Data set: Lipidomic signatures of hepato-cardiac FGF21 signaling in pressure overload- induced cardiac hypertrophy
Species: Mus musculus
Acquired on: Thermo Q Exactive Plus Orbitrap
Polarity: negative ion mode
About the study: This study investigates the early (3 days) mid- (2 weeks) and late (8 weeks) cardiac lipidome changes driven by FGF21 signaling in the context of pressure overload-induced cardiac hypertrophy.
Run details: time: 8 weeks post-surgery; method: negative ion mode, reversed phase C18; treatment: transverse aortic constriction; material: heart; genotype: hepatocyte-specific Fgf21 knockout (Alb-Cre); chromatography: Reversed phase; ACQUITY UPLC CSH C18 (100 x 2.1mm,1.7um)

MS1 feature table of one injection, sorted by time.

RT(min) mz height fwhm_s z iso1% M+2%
5.45 745.5037 1.1e7 7 1 44 10
5.45 242.9056 6.1e5 7 - - -
5.51 858.5662 1.4e6 8 1 50 14
5.51 748.4930 9.9e5 7 1 49 15
5.53 826.5616 2.0e7 8 1 51 14
5.53 190.8873 6.8e5 7 - - -
5.53 160.8914 6.6e5 19 - - -
5.54 812.5457 6.6e5 7 1 46 14
5.54 156.8936 5.4e5 7 - - -
5.55 871.5350 5.3e5 6 1 49 15
5.62 744.4985 6.0e5 7 - - -
5.63 190.8874 6.3e5 7 - - -
5.65 762.5089 6.8e6 7 1 48 12
5.65 812.5248 4.6e6 7 1 51 14
5.67 736.4933 8.2e5 7 1 53 12
5.69 200.8580 1.3e6 12 - - -
5.69 246.8237 6.1e5 11 - - -
5.70 159.8926 6.0e5 23 - - -
5.70 240.8250 4.6e5 11 - - -
5.70 843.5932 4.4e5 40 - - -
5.72 243.8992 7.9e5 12 - - -
5.72 242.9056 5.6e5 12 - - -
5.72 243.8240 4.7e5 11 - - -
5.74 788.5249 5.0e6 6 1 48 11
5.74 774.5088 2.3e6 9 1 51 15
5.75 838.5614 5.6e5 9 1 52 15
5.77 788.5450 8.3e5 6 1 45 6
5.80 202.9387 4.9e5 40 - - -
5.81 204.9395 6.5e5 48 - - -
5.83 156.8935 1.1e6 3 - - -
5.83 729.6158 6.5e5 9 1 48 -
5.84 747.5664 6.6e6 9 1 47 12
5.86 159.8923 1.3e6 9 - - -
5.86 158.8917 7.2e5 7 - - -
5.86 198.9408 5.0e5 40 - - -
5.87 850.5609 2.3e8 8 1 53 15
5.87 790.5405 2.1e6 9 1 55 21
5.87 160.8913 1.5e6 11 - - -
5.87 188.8864 9.3e5 12 - - -
5.87 186.8867 7.2e5 10 - - -
5.87 219.8778 5.4e5 10 - - -
5.87 216.8787 4.8e5 11 - - -
5.89 162.8920 2.0e6 12 - - -
5.89 187.8875 1.0e6 11 - - -
5.89 184.8884 9.8e5 9 - - -
5.89 161.8842 8.6e5 15 1 18 18
5.89 161.8926 8.5e5 12 - - -
5.89 222.8775 7.2e5 12 - - -
5.89 164.8941 6.7e5 16 - - -
5.89 155.8855 6.6e5 9 - - -
5.89 840.5331 6.5e5 10 - - -
5.89 189.8877 5.9e5 12 - - -
5.89 220.8766 5.7e5 11 - - -
5.90 804.5190 5.3e6 10 1 50 14
5.90 190.8871 1.8e6 10 - - -
5.90 156.8932 1.2e6 9 - - -
5.90 867.5512 9.0e5 10 1 45 -
5.90 159.8835 6.1e5 15 - - -
5.90 158.8846 5.4e5 16 - - -
5.90 964.5377 5.0e5 13 1 93 -
5.93 770.5136 5.3e7 5 1 50 14
5.93 738.5084 6.7e6 6 1 47 12
5.93 909.5505 6.7e6 6 1 53 15
5.93 563.2274 1.3e6 5 - - -
5.93 560.2283 8.4e5 5 - - -
5.93 561.2266 8.1e5 5 - - -
5.93 562.2287 7.5e5 5 - - -
5.93 557.2290 6.4e5 5 - - -
5.94 870.4386 3.4e6 5 1 56 18
5.94 158.9741 3.1e6 6 - - -
5.94 830.5351 2.7e6 9 1 48 18
5.94 886.4335 1.5e6 5 1 65 -
5.94 948.3942 1.0e6 3 1 40 -
5.94 946.3944 6.3e5 5 - - -
5.94 945.3941 5.4e5 3 - - -
5.94 942.3945 5.0e5 5 - - -
5.94 838.4343 4.5e5 5 - - -
6.01 750.5295 8.9e5 7 1 41 12
6.01 156.8935 6.3e5 5 - - -
6.06 876.5768 2.8e7 9 1 56 16
6.06 159.8926 6.3e5 12 - - -
6.08 744.4981 6.4e5 7 1 55 -
6.08 156.8935 6.0e5 3 - - -
6.12 156.8936 5.4e5 12 - - -
6.15 773.5822 1.1e6 7 1 46 13
6.21 834.5303 1.8e7 9 1 52 15
6.22 732.4984 8.1e5 7 1 50 12
6.22 200.8580 5.5e5 8 - - -
6.23 776.5453 2.4e6 8 1 50 11
6.30 892.5352 2.4e6 11 1 51 18
6.30 902.5919 7.1e5 7 1 55 21
6.31 826.5611 5.1e7 8 1 49 14
6.34 985.4751 5.0e5 8 1 84 -
6.35 762.5086 1.7e8 10 1 47 13
6.35 885.5503 7.3e7 6 1 53 16
6.35 940.3890 1.6e6 11 - - -
6.35 939.3903 9.4e5 11 - - -
6.35 766.5393 5.6e5 8 - - -
6.38 862.4336 6.5e6 10 1 48 14
6.38 821.5346 1.6e6 7 1 54 18
6.38 937.3895 9.5e5 11 - - -
6.38 934.3900 7.3e5 11 1 57 60
6.38 942.3906 6.6e5 11 1 43 -
6.40 911.5662 2.3e6 7 1 60 15
6.40 938.3895 1.0e6 11 - - -
6.40 941.3919 6.0e5 11 - - -
6.43 746.5141 9.3e5 6 - - -
6.43 758.5134 4.4e5 10 - - -
6.44 852.5765 2.2e7 10 1 52 15
6.44 720.4978 1.1e6 6 1 67 21
6.51 966.4048 1.6e6 7 1 53 39
6.51 864.5767 1.1e6 8 1 62 20
6.51 963.4049 1.0e6 8 - - -
6.51 772.5294 6.7e5 7 1 49 -
6.52 788.5245 1.2e8 7 1 50 14
6.52 888.4494 5.5e6 7 1 61 24
6.52 964.4048 1.0e6 8 1 85 -
6.52 960.4053 7.1e5 7 1 53 64
6.54 861.5502 8.2e6 7 1 46 13
6.54 749.5817 1.1e6 8 1 47 12
6.55 847.4436 1.6e6 6 1 52 15
6.58 747.5191 4.6e7 8 1 43 10
6.58 834.5662 3.3e7 8 1 49 14
6.60 878.5928 9.5e5 11 1 70 17
6.61 802.5613 6.1e7 8 1 46 13
6.61 742.5404 6.6e5 8 1 37 18
6.65 752.5499 3.3e6 8 1 42 12
6.65 810.5295 1.4e6 10 1 48 -
6.66 162.8922 7.9e5 32 - - -
6.66 204.9395 4.9e5 17 - - -
6.67 159.8925 5.0e5 19 - - -
6.68 156.8935 4.6e5 5 - - -
6.73 722.5139 8.5e5 8 1 44 13
6.75 836.5452 5.2e5 12 1 54 -
6.76 864.5767 7.3e6 8 1 51 15
6.76 814.5403 1.5e6 7 1 51 18
6.76 761.5820 1.5e6 8 1 42 11
6.78 860.5817 3.6e6 9 1 50 16
6.78 160.8915 4.4e5 6 - - -
6.80 848.5453 5.6e6 10 1 50 -
6.80 159.8926 4.6e5 5 - - -
6.81 828.5772 2.1e7 10 1 52 14
6.82 738.5091 1.4e7 6 1 47 10
6.83 797.5347 4.7e5 7 1 48 18
6.85 156.8936 5.0e5 21 - - -
6.90 160.8914 6.0e5 22 - - -
6.92 836.5819 1.6e7 9 1 53 14
6.92 764.5443 8.7e5 5 1 41 10
6.92 786.5298 6.5e5 12 1 43 -
6.92 159.8926 5.2e5 7 - - -
6.95 190.8873 5.8e5 27 - - -
7.00 764.5248 1.8e7 10 1 47 12
7.00 776.5243 1.6e6 9 1 49 10
7.03 878.5928 1.2e6 9 1 46 14
7.08 862.5975 1.8e6 9 1 50 14
7.09 852.5767 5.4e6 9 1 52 12
7.09 887.5665 3.6e6 7 1 49 17
7.09 158.9742 1.7e6 57 - - -
7.13 714.5086 6.9e6 9 1 39 9
7.13 790.5400 1.9e6 10 1 55 -
7.14 810.5660 3.4e6 10 1 45 13
7.14 790.5609 4.9e5 16 1 55 -
7.16 844.4441 5.9e5 10 - - -
7.17 746.5141 1.8e8 8 1 48 12
7.17 846.4386 1.2e7 8 - - -
7.17 923.3957 1.6e6 10 - - -
7.17 926.3967 1.1e6 10 1 41 -
7.17 925.3974 1.1e6 10 - - -
7.17 863.4364 4.4e5 11 1 35 -
7.18 1494.0330 4.3e6 6 1 78 36
7.21 847.4414 7.4e6 8 1 29 -
7.21 921.3947 1.7e6 10 - - -
7.21 862.4338 9.4e5 10 - - -
7.21 200.8579 5.8e5 16 - - -
7.22 924.3945 2.8e6 10 - - -
7.22 922.3944 2.0e6 10 - - -
7.22 918.3953 1.3e6 10 1 52 68
7.22 895.4430 5.2e5 13 - - -
7.23 838.5879 6.2e5 11 - - -
7.25 899.5662 5.9e5 9 1 51 20
7.30 776.5239 1.2e7 7 1 47 12
7.30 824.5454 1.2e6 12 1 48 -
7.30 876.4492 5.2e5 8 1 63 20
7.32 840.5764 1.4e6 10 1 51 15
7.35 740.5246 5.5e6 8 1 43 11
7.37 772.5297 9.3e7 9 1 51 14
7.37 872.4546 6.2e6 8 1 58 18
7.37 950.4099 1.4e6 8 1 51 40
7.37 948.4098 1.0e6 10 - - -
7.37 949.4111 1.0e6 8 - - -
7.37 947.4103 1.0e6 8 - - -
7.37 854.5927 8.6e5 14 - - -
7.37 745.6113 7.5e5 28 1 52 16
7.37 944.4109 6.5e5 10 1 58 77
7.37 160.8914 5.4e5 8 - - -
7.39 921.4588 7.0e5 12 1 46 17
7.39 180.8584 6.1e5 17 - - -
7.39 802.5401 5.5e5 10 1 57 -
7.39 174.8598 4.6e5 16 - - -
7.43 866.5926 4.9e5 11 1 43 16
7.44 246.8236 5.6e5 15 - - -
7.45 200.8580 1.0e6 23 - - -
7.47 158.9742 1.8e6 70 - - -
7.47 325.1847 1.2e6 56 - - -
7.47 339.2003 6.1e5 54 - - -
7.51 812.5460 5.0e5 16 1 54 14
7.52 748.5300 5.2e6 9 1 47 11
7.54 786.5665 2.5e6 11 1 47 13
7.54 812.5824 1.2e6 12 1 47 15
7.60 764.5247 3.8e6 16 1 45 -
7.60 838.5979 3.1e6 8 1 50 14
7.60 159.8927 5.5e5 15 - - -
7.60 859.5883 5.2e5 28 - - -
7.62 816.5773 1.9e6 8 1 49 11
7.62 848.5822 9.6e5 8 1 55 14
7.69 832.5509 2.1e6 12 1 56 14
7.71 854.5928 1.0e6 9 1 46 15
7.71 204.9395 6.0e5 33 - - -
7.72 774.5456 1.3e6 11 1 48 13
7.72 798.5450 5.6e5 9 1 70 -
7.74 156.8935 8.2e5 29 - - -
7.74 187.8877 7.1e5 19 - - -
7.74 161.8843 6.8e5 31 - - -
7.74 222.8775 5.3e5 13 - - -
7.74 164.8942 5.0e5 34 - - -
7.75 878.5924 1.7e8 10 1 55 16
7.75 818.5714 1.7e6 10 1 52 18
7.75 160.8914 1.0e6 34 - - -
7.75 190.8873 1.0e6 31 - - -
7.75 188.8866 7.2e5 23 - - -
7.75 184.8886 5.5e5 27 - - -
7.75 189.8879 4.6e5 14 - - -
7.75 895.5822 4.6e5 14 1 51 -
7.75 192.8894 4.6e5 14 - - -
7.75 868.5644 4.5e5 10 - - -
7.77 162.8922 1.2e6 51 - - -
7.77 159.8925 8.2e5 19 - - -
7.77 158.8918 4.8e5 23 - - -
7.79 722.5136 2.3e7 7 1 44 10
7.79 788.5814 9.3e5 10 1 51 19
7.79 202.9388 4.7e5 51 - - -
7.79 161.8928 4.7e5 63 - - -
7.82 775.5975 4.2e6 9 1 51 11
7.84 905.6114 7.9e5 9 1 31 8
7.85 790.5396 3.4e6 8 1 51 13
7.85 752.5238 1.4e6 8 1 42 -
7.89 748.5293 1.9e7 9 1 45 13
7.89 904.6082 1.4e6 11 - - -
7.89 848.4545 5.2e5 7 1 58 18
7.90 766.5398 5.1e5 11 1 44 -
7.91 834.7648 5.1e5 11 1 70 28
7.94 778.5614 2.5e7 11 1 44 11
7.94 760.5292 1.9e6 8 1 51 14
7.97 156.8935 5.0e5 5 - - -
8.05 159.8926 5.6e5 6 - - -
8.08 156.8936 5.9e5 5 - - -
8.09 774.5454 3.4e6 10 1 50 13
8.12 190.8873 6.5e5 8 - - -
8.14 204.9395 6.4e5 20 - - -
8.17 698.5138 5.9e6 9 1 42 10
8.17 801.6142 3.3e6 9 1 45 14
8.17 190.8873 6.8e5 10 - - -
8.17 156.8936 5.4e5 6 - - -
8.19 804.5772 6.3e7 12 1 47 12
8.19 159.8926 6.7e5 15 - - -
8.19 744.5562 6.2e5 12 1 43 -
8.22 156.8936 5.3e5 7 - - -
8.22 728.5244 4.4e5 8 1 41 -
8.24 750.5451 1.2e6 9 1 57 16
8.26 760.5294 6.3e6 9 1 50 11
8.29 582.5107 1.4e6 7 1 38 -
8.40 724.5293 1.3e6 16 1 47 13
8.41 854.5921 3.7e7 11 1 55 15
8.43 906.4604 6.2e5 15 - - -
8.45 968.4203 1.9e6 14 1 48 44
8.45 964.4191 5.9e5 14 - - -
8.46 962.4208 9.7e5 15 - - -
8.47 890.4649 8.0e6 12 1 59 20
8.47 966.4204 1.6e6 14 1 77 -
8.48 790.5401 2.6e8 10 1 50 13
8.48 965.4207 1.2e6 15 - - -
8.54 963.4241 5.5e5 14 - - -
8.54 788.5451 5.1e5 9 1 43 -
8.55 880.6082 8.6e6 12 1 56 17
8.55 816.5554 4.9e6 7 1 57 13
8.55 158.9741 1.2e6 7 - - -
8.57 180.8584 4.4e5 6 - - -
8.58 939.4700 4.6e5 25 - - -
8.65 190.8874 5.5e5 9 - - -
8.67 748.5296 1.9e6 11 1 51 16
8.67 775.5505 1.3e6 13 1 43 11
8.67 892.6087 7.9e5 9 1 54 16
8.76 862.5978 3.3e6 11 1 52 16
8.76 156.8936 4.8e5 15 - - -
8.78 190.8874 6.5e5 8 - - -
8.81 162.8922 8.9e5 29 - - -
8.81 204.9396 5.8e5 24 - - -
8.81 156.8936 5.5e5 17 - - -
8.82 830.5933 3.3e7 11 1 50 15
8.82 160.8915 6.5e5 29 - - -
8.82 159.8927 5.9e5 60 - - -
8.84 716.5246 2.1e6 15 1 43 12
8.86 856.6088 1.2e6 12 - - -
8.89 857.6120 6.1e5 12 - - -
8.99 892.6085 3.4e6 11 1 56 17
9.06 200.8580 6.0e5 9 - - -
9.07 941.4209 5.5e5 9 - - -
9.07 938.4221 4.7e5 8 1 41 66
9.09 766.5404 7.5e7 11 1 48 12
9.09 866.4653 3.6e6 8 1 54 17
9.09 789.6134 1.3e6 14 1 51 13
9.09 944.4208 9.5e5 8 1 44 39
9.09 180.8584 5.2e5 15 - - -
9.10 942.4209 7.2e5 9 1 78 -
9.13 915.4697 5.2e5 16 - - -
9.20 792.5563 9.1e6 9 1 49 12
9.22 246.8237 5.8e5 15 - - -
9.29 864.6139 1.2e6 11 1 55 18
9.29 200.8581 1.1e6 18 - - -
9.31 804.5565 1.3e6 10 1 51 13
9.31 243.8993 7.0e5 9 - - -
9.31 160.8915 5.5e5 29 - - -
9.31 242.9057 5.1e5 13 - - -
9.33 906.6246 8.5e5 10 1 60 17
9.33 162.8922 7.7e5 25 - - -
9.38 788.5823 2.9e6 11 1 48 11
9.41 818.5924 6.8e5 19 1 51 13
9.44 880.6084 4.3e6 11 1 52 16
9.49 742.5404 1.3e7 12 1 44 11
9.50 856.6080 2.4e6 14 1 49 17
9.50 842.4652 6.1e5 9 1 61 16
9.54 745.6111 7.9e5 19 - - -
9.55 950.4255 1.5e6 10 1 90 -
9.55 750.5446 1.2e6 11 1 46 15
9.55 949.4256 1.2e6 10 - - -
9.56 774.5452 1.3e8 10 1 51 13
9.56 874.4701 9.0e6 8 1 58 20
9.56 952.4256 2.0e6 10 1 45 41
9.56 764.5823 7.8e5 19 - - -
9.56 768.5569 6.9e5 11 1 51 19
9.56 890.4650 6.5e5 11 1 70 20
9.56 872.4763 4.7e5 8 1 38 -
9.58 946.4260 9.7e5 10 1 53 72
9.60 780.5546 4.5e5 8 1 46 18
9.63 596.5263 1.1e7 8 1 38 8
9.63 613.5162 1.2e6 8 1 35 -
9.63 923.4743 5.7e5 19 - - -
9.64 800.5605 2.2e6 10 1 53 17
9.64 710.5039 5.3e5 9 1 61 17
9.65 158.9743 2.1e6 251 - - -
9.65 180.8584 5.8e5 17 - - -
9.66 178.8577 4.6e5 7 - - -
9.70 804.5560 6.4e6 11 1 52 13
9.78 868.6087 1.1e6 13 1 47 16
9.80 790.5981 9.3e5 19 1 45 13
9.86 201.8582 4.5e5 42 - - -
9.87 199.8503 6.4e5 37 - - -
9.88 242.9058 8.0e5 40 - - -
9.90 245.8947 6.4e5 20 - - -
9.91 243.8993 1.6e6 21 - - -
9.95 336.8564 5.6e5 41 - - -
9.95 198.9035 4.9e5 21 - - -
9.99 200.8581 1.9e6 42 - - -
9.99 244.8971 1.2e6 22 - - -
9.99 240.8251 6.6e5 42 - - -
10.00 776.5616 4.5e6 10 1 48 12
10.00 190.8874 6.3e5 54 - - -
10.00 780.5560 4.9e5 12 1 48 14
10.13 243.8241 7.0e5 42 - - -
10.14 792.5565 1.2e7 10 1 50 14
10.18 700.5298 2.2e6 12 1 41 9
10.19 768.5561 2.2e6 11 1 46 12
10.20 244.8230 6.6e5 42 - - -
10.24 246.8237 1.0e6 42 - - -
10.24 844.6094 7.4e5 12 1 47 14
10.34 750.5456 1.4e7 11 1 48 11
10.34 204.9396 4.8e5 45 - - -
10.36 882.6244 1.2e6 11 1 56 19
10.42 906.6243 1.2e6 12 1 53 -
10.43 859.5884 7.5e5 55 - - -
10.43 190.8873 5.8e5 3 - - -
10.43 829.6451 5.3e5 13 1 46 15
10.44 803.6298 1.6e7 13 1 49 12
10.44 776.5612 9.5e6 12 1 46 11
10.46 780.5557 1.8e6 11 1 51 12
10.52 860.5915 5.0e5 56 - - -
10.55 204.9396 5.2e5 33 - - -
10.64 156.8936 5.6e5 31 - - -
10.67 806.5930 3.9e6 13 1 45 12
10.69 244.8971 5.2e5 10 - - -
10.70 243.8993 1.1e6 12 - - -
10.70 200.8580 1.1e6 17 - - -
10.70 242.9057 5.0e5 16 - - -
10.70 246.8237 4.9e5 15 - - -
10.80 190.8874 6.2e5 22 - - -
10.85 726.5456 7.0e6 12 1 47 11
10.85 855.6607 1.6e6 12 1 56 16
10.86 752.5608 7.7e5 12 1 48 12
10.88 190.8874 6.0e5 6 - - -
10.92 830.6489 1.2e6 14 - - -
